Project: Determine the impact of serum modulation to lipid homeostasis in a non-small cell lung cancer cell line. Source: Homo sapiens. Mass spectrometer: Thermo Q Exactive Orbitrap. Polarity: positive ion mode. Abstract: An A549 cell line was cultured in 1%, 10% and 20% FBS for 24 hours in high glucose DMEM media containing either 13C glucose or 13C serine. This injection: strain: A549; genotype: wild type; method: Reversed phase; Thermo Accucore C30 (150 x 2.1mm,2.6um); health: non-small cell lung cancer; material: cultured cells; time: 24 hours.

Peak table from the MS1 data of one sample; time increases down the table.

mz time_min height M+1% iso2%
239.127 2.14 1.7e5 - -
301.140 2.14 1.4e5 - -
291.162 2.14 1.1e5 - -
267.145 2.14 1.1e5 - -
211.088 2.15 3.6e5 - -
236.167 2.15 3.5e5 - -
259.113 2.15 1.1e5 - -
218.138 2.16 2.6e5 - -
367.136 2.16 1.7e5 - -
293.099 2.16 1.4e5 - -
267.131 2.17 2.8e5 - -
239.088 2.17 2.0e5 - -
295.115 2.18 1.1e6 10 -
290.159 2.18 9.1e5 - -
279.120 2.18 7.9e5 - -
309.130 2.18 7.5e5 11 -
297.130 2.18 6.9e5 - -
267.120 2.18 6.4e5 - -
283.114 2.18 5.5e5 - -
395.167 2.18 3.7e5 - -
281.099 2.18 2.8e5 - -
280.091 2.18 2.6e5 - -
302.159 2.18 2.6e5 - -
291.120 2.18 2.5e5 - -
377.156 2.18 2.3e5 - -
306.154 2.18 1.8e5 - -
393.151 2.18 1.8e5 - -
281.106 2.18 1.4e5 - -
387.235 2.18 1.1e5 - -
272.149 2.19 5.8e5 - -
335.146 2.19 4.2e5 - -
409.183 2.19 4.0e5 - -
253.104 2.19 3.9e5 - -
260.149 2.19 3.4e5 - -
337.125 2.19 3.0e5 - -
369.151 2.19 2.7e5 - -
381.151 2.19 2.6e5 - -
251.125 2.19 2.5e5 - -
402.212 2.19 2.2e5 - -
215.125 2.19 1.9e5 - -
305.135 2.19 1.8e5 - -
362.180 2.19 1.6e5 - -
323.110 2.19 1.6e5 - -
255.120 2.19 1.4e5 - -
264.144 2.19 1.3e5 - -
330.154 2.19 1.2e5 - -
419.167 2.19 1.2e5 - -
240.180 2.19 1.1e5 - -
351.141 2.20 3.8e5 - -
467.225 2.20 2.5e5 - -
307.115 2.20 2.4e5 - -
285.130 2.20 2.3e5 - -
389.250 2.20 1.1e5 - -
265.104 2.21 3.4e5 - -
439.193 2.21 2.2e5 - -
427.193 2.21 2.1e5 - -
387.199 2.21 1.6e5 - -
355.136 2.21 1.6e5 - -
411.198 2.22 5.0e5 - -
455.224 2.22 4.3e5 - -
363.177 2.22 3.5e5 - -
277.104 2.22 3.4e5 - -
372.201 2.22 2.2e5 - -
401.214 2.22 2.2e5 - -
497.235 2.22 2.0e5 - -
243.122 2.22 2.0e5 - -
391.172 2.22 1.9e5 - -
345.130 2.22 1.8e5 - -
591.224 2.22 1.5e5 - -
411.162 2.22 1.5e5 - -
437.178 2.22 1.4e5 - -
519.241 2.22 1.4e5 - -
361.161 2.22 1.2e5 - -
231.122 2.22 1.2e5 - -
347.146 2.22 1.1e5 - -
495.220 2.22 1.1e5 - -
303.199 2.22 1.1e5 - -
323.146 2.23 1.1e6 - -
353.157 2.23 8.4e5 14 -
383.204 2.23 7.6e5 - -
339.141 2.23 7.4e5 - -
397.183 2.23 6.7e5 - -
283.102 2.23 5.2e5 - -
309.167 2.23 4.7e5 - -
360.201 2.23 4.7e5 - -
343.172 2.23 4.5e5 - -
365.157 2.23 4.3e5 - -
327.141 2.23 4.1e5 - -
393.188 2.23 3.7e5 - -
346.185 2.23 3.5e5 - -
344.206 2.23 3.5e5 - -
248.149 2.23 3.3e5 - -
329.156 2.23 2.6e5 - -
469.240 2.23 2.4e5 - -
311.110 2.23 2.4e5 - -
269.099 2.23 2.3e5 - -
495.256 2.23 2.2e5 - -
265.111 2.23 2.1e5 - -
253.140 2.23 2.0e5 - -
511.251 2.23 2.0e5 - -
